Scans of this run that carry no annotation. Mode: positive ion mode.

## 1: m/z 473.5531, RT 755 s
strong (>30%): 418.3031
medium (5-30%): 417.3583 457.2481 348.2363 362.2640
weak (<5%): 439.3343 361.2343 415.2039 416.4183 161.1913 414.2952

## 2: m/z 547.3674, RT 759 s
strong (>30%): 210.1859 227.2126
medium (5-30%): 530.4951
weak (<5%): 318.2411

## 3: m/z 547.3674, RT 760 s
strong (>30%): 530.4335 210.1204 529.2944
medium (5-30%): 227.1644 338.0205 489.3317 487.1913 337.2472 503.2208 459.2564
weak (<5%): 462.9896 471.2652 512.3809 538.1898 462.1894 417.3293 513.3768 487.9811

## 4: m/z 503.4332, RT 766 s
strong (>30%): 206.1122 205.1049 163.1168 223.1382 133.0866
medium (5-30%): 371.2000 464.1893 112.0694 207.8344 309.9572 476.9162 379.7535

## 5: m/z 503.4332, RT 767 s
strong (>30%): 486.2998 485.3854 471.4892 445.2057 443.2910 223.1907
medium (5-30%): 494.5966 371.2306 415.1525 484.4518 447.2716 418.9617 459.1724 206.1215 353.2484 418.1889 205.1279 281.1539

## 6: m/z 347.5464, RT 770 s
strong (>30%): 291.1032
medium (5-30%): 292.0920 329.2025
weak (<5%): 235.0614

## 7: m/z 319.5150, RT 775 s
strong (>30%): 301.2596
medium (5-30%): 109.1022 95.0622 123.1020 137.1805 263.2213 221.2229 302.2157 151.0770 207.2029 135.1540 165.1620
weak (<5%): 219.2499 235.2993 149.1920 205.2443 277.1504 190.9872

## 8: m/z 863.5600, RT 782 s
strong (>30%): 564.2142 845.4888 846.6355
medium (5-30%): 778.4125 804.2709 803.4218 800.0539 805.1332 819.4686 779.2131 777.4796 833.3871 635.4977 789.2658 219.1531 517.5117 601.4324 747.5190

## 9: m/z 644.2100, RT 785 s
strong (>30%): 595.1292
medium (5-30%): 627.4938 373.0570 594.4691 609.1719 447.0685 371.0461 357.0677 223.1184 626.4146 446.1607 445.0306 371.9873 579.1149 225.0625 584.2481 356.1177 355.0132

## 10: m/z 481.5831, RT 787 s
strong (>30%): 181.1088 121.0874
medium (5-30%): 120.0812
weak (<5%): 163.0759

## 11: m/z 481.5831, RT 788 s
strong (>30%): 181.1245
medium (5-30%): 121.0611 463.3289 448.7264 420.7120
weak (<5%): 120.1629 450.2285 464.3492 423.2104

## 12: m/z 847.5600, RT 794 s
strong (>30%): 770.5110 552.3019
medium (5-30%): 219.2233 798.5109 812.5165
weak (<5%): 580.3173 524.2502 787.4268 742.4169

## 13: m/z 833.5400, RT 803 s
strong (>30%): 833.5444
medium (5-30%): 298.9918 489.2500 689.5067 815.5520 533.2314 607.3657 563.2253 327.3118 816.7045
weak (<5%): 625.3727 581.3430 591.4655 507.2625 401.1808 690.4550 609.5810 648.4479

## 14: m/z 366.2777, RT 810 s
strong (>30%): 121.0231
medium (5-30%): 211.1727
weak (<5%): 89.0043

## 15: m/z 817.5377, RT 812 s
strong (>30%): 283.0016 535.4793
medium (5-30%): 557.4529 575.4736

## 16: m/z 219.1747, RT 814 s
strong (>30%): 201.1263 203.2404 159.0443 177.1452
medium (5-30%): 161.0962 191.2440 178.0091 163.1239 173.1171 123.1060 137.1837 99.0019 175.1323 121.1081 183.0912 145.1575
weak (<5%): 147.0812 196.0570

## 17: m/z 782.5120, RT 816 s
strong (>30%): 219.1748 260.1650 346.1769
medium (5-30%): 303.1712

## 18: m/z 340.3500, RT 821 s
strong (>30%): 323.3539 322.3538 305.3625 304.3609
weak (<5%): 303.3793 269.3334 227.2545 283.3240 111.1123

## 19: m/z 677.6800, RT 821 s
strong (>30%): 339.3568 338.3402 340.3807
weak (<5%): 322.3489

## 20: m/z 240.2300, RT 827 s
strong (>30%): 223.1927 205.2149
medium (5-30%): 170.1491
weak (<5%): 149.1638 156.1965 135.1188 142.1296 109.1288 184.1847

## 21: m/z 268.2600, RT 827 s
strong (>30%): 251.2496 233.2622
medium (5-30%): 268.2630
weak (<5%): 177.2066 128.1563 170.1380 184.2098 163.1440 135.1242 137.1609

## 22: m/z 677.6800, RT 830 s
strong (>30%): 339.3695 338.3500 340.2956

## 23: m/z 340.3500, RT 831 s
strong (>30%): 323.3647 305.3789
medium (5-30%): 322.3526 304.3405
weak (<5%): 303.3754 256.3040 270.3204

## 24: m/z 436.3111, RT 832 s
strong (>30%): 376.2897 436.3112
medium (5-30%): 394.3002
weak (<5%): 98.9755

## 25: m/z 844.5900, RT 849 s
strong (>30%): 788.5528
medium (5-30%): 787.9266 626.2590 732.5286 786.4001 809.6527 588.3299 759.4904 731.4650 784.8803 807.9454 639.7682 643.8673 826.6910
weak (<5%): 580.9287 768.4417 805.2904 220.1546

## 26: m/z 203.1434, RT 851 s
strong (>30%): 203.1408
medium (5-30%): 143.1380 185.1248 175.2024 161.1886
weak (<5%): 145.0612 133.1499 144.1672 157.1479 123.0765 121.1537 147.1274 161.9415 200.1393 187.1168 83.0810

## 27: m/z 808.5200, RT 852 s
strong (>30%): 808.5171
medium (5-30%): 371.1785 370.1754 589.3463 590.3492 152.0074 372.1811
weak (<5%): 219.1752 241.1573 588.3438 242.1608 220.1786 153.0115 243.1643

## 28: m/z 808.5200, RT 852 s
strong (>30%): 589.3683 590.3159 588.4216 370.2151 371.1995
medium (5-30%): 372.1645 241.1880
weak (<5%): 242.1717

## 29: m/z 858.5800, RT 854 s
strong (>30%): 219.1748 422.1156 840.4844 622.3174 822.4725 604.3110 640.2784
medium (5-30%): 404.1501 440.1275 386.1402 575.5759 119.8605 512.9096 401.8616 666.6533 198.8201 148.9015 172.8433

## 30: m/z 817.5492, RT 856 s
strong (>30%): 744.3782 219.1047 688.3262
medium (5-30%): 632.2747 576.2531 526.2408
weak (<5%): 203.0961

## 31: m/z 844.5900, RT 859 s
strong (>30%): 626.1746 786.7140 589.1164 800.9816 351.2200 408.2826
medium (5-30%): 827.5594 625.3461 809.5092 627.1160 737.1603 818.5664 507.1218 759.2643 452.2194 691.2829 654.6201 785.1462

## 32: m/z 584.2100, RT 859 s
strong (>30%): 237.0803 239.0769 238.0809
medium (5-30%): 313.0964
weak (<5%): 311.0990

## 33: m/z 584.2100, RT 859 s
strong (>30%): 535.1569
medium (5-30%): 237.0825 239.1184 238.1494
weak (<5%): 373.1302

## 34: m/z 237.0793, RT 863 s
strong (>30%): 219.2153
medium (5-30%): 104.0530 179.0756 191.1268 177.1242 167.1341 172.2087 123.0655 201.1967 220.2698 195.1474 218.2128 209.1034 105.1396 159.1677
weak (<5%): 181.0623 166.1181 135.0745

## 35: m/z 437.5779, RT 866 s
strong (>30%): 101.0279 420.4759 419.2688 377.1749
medium (5-30%): 138.1694 106.1103 379.1591 349.1054 301.3624 378.2763 392.2866 375.3727 370.6578 428.8813 102.1051 104.1027 193.1093
weak (<5%): 322.8867

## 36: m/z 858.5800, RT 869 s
strong (>30%): 840.5865 798.7219 640.4194 785.5241 773.2697 814.1133 758.4269 802.6290 822.4330 715.3821 800.8940 801.7104 797.9659 815.0357 841.8074
medium (5-30%): 831.1893 776.3660 654.5391

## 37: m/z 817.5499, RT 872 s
strong (>30%): 219.1617 744.3177
medium (5-30%): 688.4452 632.3210 203.1877 800.6274 576.2908
weak (<5%): 742.7552 687.3981 179.1524

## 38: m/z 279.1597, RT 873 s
strong (>30%): 149.0240
medium (5-30%): 279.1585

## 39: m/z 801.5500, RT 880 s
strong (>30%): 219.1055 784.4811
medium (5-30%): 783.4327 728.5327 203.1770
weak (<5%): 716.2430 741.4845 743.4551 717.2147 733.5709

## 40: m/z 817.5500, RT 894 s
strong (>30%): 688.4517
medium (5-30%): 772.6129 526.4082 632.4443 219.1592 744.4833 800.6331 582.3239 470.3315 799.6076 687.4188 510.3029
weak (<5%): 789.7379 525.7966 576.3605 509.3794 757.4278 371.2125

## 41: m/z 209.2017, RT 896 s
strong (>30%): 191.0743 149.0239 167.1133
medium (5-30%): 152.0998 153.1556 192.2324 163.2015 181.2034 121.1504 135.1555
weak (<5%): 166.2085 109.0791 133.1505

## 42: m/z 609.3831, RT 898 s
strong (>30%): 475.3707 419.2590 363.1743
medium (5-30%): 551.2364 591.4133 590.7097 549.3270 553.2606 474.7042 592.2698 477.4618 469.3209 548.6002 282.9982 524.0823 411.2566 603.6099 321.1414

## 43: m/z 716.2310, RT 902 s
strong (>30%): 355.0709 237.0801 341.0183 359.0292
medium (5-30%): 281.0521 285.0110 299.0623 429.0895 223.0647 266.9999 149.0449 225.0440 221.0851
weak (<5%): 371.1021 163.0608 415.0366 147.0667

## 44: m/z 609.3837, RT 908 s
strong (>30%): 549.1158 591.4008 592.4209 551.4625 590.6201
medium (5-30%): 535.1004 565.1121 521.1348 573.2098 524.2178 533.3469 577.5278 323.2540 527.1178 550.8177 525.0673 419.1844 311.1534

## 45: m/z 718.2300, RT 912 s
strong (>30%): 669.0734 683.2762 431.0492
medium (5-30%): 447.0379 700.4803 429.1473 373.1302 652.9556 701.4296 658.4221 430.1486 445.1643 667.4991 633.0220 446.1707 682.4254 357.0593 660.1326

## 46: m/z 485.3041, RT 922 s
strong (>30%): 181.0846 256.2646 164.9208 123.0421 325.1627 353.1955 174.1490 425.1847 340.3258 329.1764 197.0793 223.0953 397.2103 177.1125 295.1516 128.9527 209.0802 363.9498

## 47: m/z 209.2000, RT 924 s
strong (>30%): 191.0499 149.0078 167.1743 182.2065
medium (5-30%): 139.1166 192.1347 151.1674 153.1894 163.2084 181.0954
weak (<5%): 166.1841

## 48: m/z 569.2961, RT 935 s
strong (>30%): 457.1709
medium (5-30%): 401.1082 513.2339

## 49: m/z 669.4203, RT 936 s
strong (>30%): 499.2408 555.3027 500.2434 556.3075
medium (5-30%): 283.2647 611.3681 612.3721 469.3372 624.4365 123.0417 405.2759 352.0998 128.9538 521.6578
weak (<5%): 368.7769 609.2182 258.7517

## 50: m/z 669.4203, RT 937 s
strong (>30%): 611.3906
medium (5-30%): 651.2464 609.3860 660.3964 612.4495 539.2576 584.0524 581.3821
weak (<5%): 613.1136 497.1903 606.0919 311.1977 469.3997 585.0740 441.0524 625.2030 652.5756 425.2692

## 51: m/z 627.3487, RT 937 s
strong (>30%): 469.3300
medium (5-30%): 95.0850 121.1014
weak (<5%): 181.0845 325.1658 464.9151 109.1016 195.1014 278.0081 329.1730

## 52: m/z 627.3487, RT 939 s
strong (>30%): 469.2902
medium (5-30%): 609.3779 569.1995 567.1170 610.4760 497.3249 583.2598 553.2913 539.4200
weak (<5%): 542.0049 513.3503 383.0510 381.1850 339.1898 551.3986 325.1030 453.1713 427.1696

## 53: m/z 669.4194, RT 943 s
strong (>30%): 611.3737 651.6359 609.3266
medium (5-30%): 425.2956 469.3441 633.4320 660.1326 386.9930 634.5432 650.7119 664.8895 606.6409 479.2097 519.6325 394.3709 612.2112 623.3706 523.3917

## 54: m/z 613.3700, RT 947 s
strong (>30%): 501.2482 557.3104 500.2447
medium (5-30%): 556.3085 613.3742 445.1842 499.2420
weak (<5%): 444.1814

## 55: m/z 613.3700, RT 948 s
strong (>30%): 557.3427
medium (5-30%): 556.3505 327.2458 501.2557
weak (<5%): 596.4779

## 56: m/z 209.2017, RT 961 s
strong (>30%): 191.1254 149.0345 167.1107
medium (5-30%): 152.1045 139.1651 192.1651 151.1120 153.1695 124.1483 113.1013 166.1843
weak (<5%): 123.0651 181.1578 149.9372

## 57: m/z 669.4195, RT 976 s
strong (>30%): 611.3669
medium (5-30%): 609.5363 651.4402
weak (<5%): 639.4965 541.3336 317.2693 353.2358

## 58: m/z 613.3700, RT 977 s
strong (>30%): 501.2479 500.2445
medium (5-30%): 557.3101 445.1844 444.1826 556.3074
weak (<5%): 499.2414

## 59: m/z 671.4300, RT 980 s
strong (>30%): 612.4007
medium (5-30%): 613.3997 611.4195 653.4576 586.2567 654.6169
weak (<5%): 559.3075 583.4965 641.3927 487.4467 431.2231

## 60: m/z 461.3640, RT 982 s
strong (>30%): 289.1407 303.0920 141.1105 155.1678 99.0914 85.1213 307.2378
medium (5-30%): 321.2019 113.1192 149.0567
weak (<5%): 443.1476 453.0482

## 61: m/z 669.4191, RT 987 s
strong (>30%): 611.4340
medium (5-30%): 609.4591 660.2042 584.1921 465.3649 651.2979 575.4830 395.2115 535.7614 325.0570 357.1725 402.1782 481.4586 625.1691 571.4462 404.3610 531.3369 581.2513

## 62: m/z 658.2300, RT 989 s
strong (>30%): 237.0800 239.0766
medium (5-30%): 238.0807 163.0609 311.0985
weak (<5%): 313.0967

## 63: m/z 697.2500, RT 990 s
strong (>30%): 679.4767 637.2699 680.5660 612.3299 638.5647 599.5375
medium (5-30%): 639.5786 653.1430 609.1791 615.2760 678.4062 598.5834 351.2329 669.6659 567.3880 469.4171 597.2387 613.1990

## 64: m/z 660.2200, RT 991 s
strong (>30%): 239.0768 237.0802 238.0807
medium (5-30%): 240.0779 241.0732 163.0611 313.0965
weak (<5%): 165.0575 312.1002

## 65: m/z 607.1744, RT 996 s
strong (>30%): 163.0610 255.2326 237.0801
medium (5-30%): 281.0519 311.0989 299.0626 495.2679 149.0453 181.0715 225.0434 221.0849 256.2363 341.0185 207.0327
weak (<5%): 551.3293 359.0302 297.0475 355.0703

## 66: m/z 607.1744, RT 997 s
strong (>30%): 237.0505 163.0195 551.3347 385.0951 311.0822 255.2098
medium (5-30%): 589.5486 256.2459 549.1387 547.3820 588.5037 133.0571 590.5817 429.1679 571.2958 495.2147
weak (<5%): 180.9847 149.0721

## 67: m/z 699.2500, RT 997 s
strong (>30%): 516.4765 640.4703 146.9823
medium (5-30%): 331.1322 311.2957
weak (<5%): 411.6857 317.3505 199.0134 283.7095 312.8546 669.0187 494.4876 277.9798 330.1953 272.0473 465.1158

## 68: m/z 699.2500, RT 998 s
strong (>30%): 640.5062
medium (5-30%): 639.8671 681.5684
weak (<5%): 653.6860 680.7009

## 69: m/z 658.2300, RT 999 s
strong (>30%): 237.0802 239.0767 238.0808
medium (5-30%): 163.0612
weak (<5%): 313.0966 311.0993

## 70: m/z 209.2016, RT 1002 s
strong (>30%): 191.0911 182.1935 149.0285 167.1148
medium (5-30%): 139.1792 192.2093 153.1992 151.0783 124.0699 163.1180 181.2001
weak (<5%): 177.1489 123.1330 113.1001 135.1343

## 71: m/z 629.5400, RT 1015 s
strong (>30%): 342.3139 343.3037 341.3318
medium (5-30%): 270.1811
weak (<5%): 269.2536 271.2852 611.6203 612.5514

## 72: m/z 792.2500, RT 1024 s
strong (>30%): 743.1841 505.0789
medium (5-30%): 742.3758 757.1993 504.1772 503.0252 430.1340 447.0811 429.0921 521.1536 756.5583 371.0658 431.1248 184.0605 372.9927 355.0487 357.1368 727.1434

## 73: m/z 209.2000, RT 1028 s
strong (>30%): 191.0716 182.1674 149.0333 167.0382 152.1788
medium (5-30%): 139.1672 100.1359 192.1908 153.1837 151.1618 166.1185 181.0841 112.9835 173.1573
weak (<5%): 133.0919 135.0697

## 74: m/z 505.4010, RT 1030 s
strong (>30%): 505.3974 497.1121 487.4303 488.3631
medium (5-30%): 445.2298 446.4346 391.3820 448.1165 496.4200 442.7188 447.1899 417.2900 345.1068 403.4536 459.4537
weak (<5%): 475.3380 469.0576 421.1163

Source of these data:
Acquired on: LTQ Velos ETD
Run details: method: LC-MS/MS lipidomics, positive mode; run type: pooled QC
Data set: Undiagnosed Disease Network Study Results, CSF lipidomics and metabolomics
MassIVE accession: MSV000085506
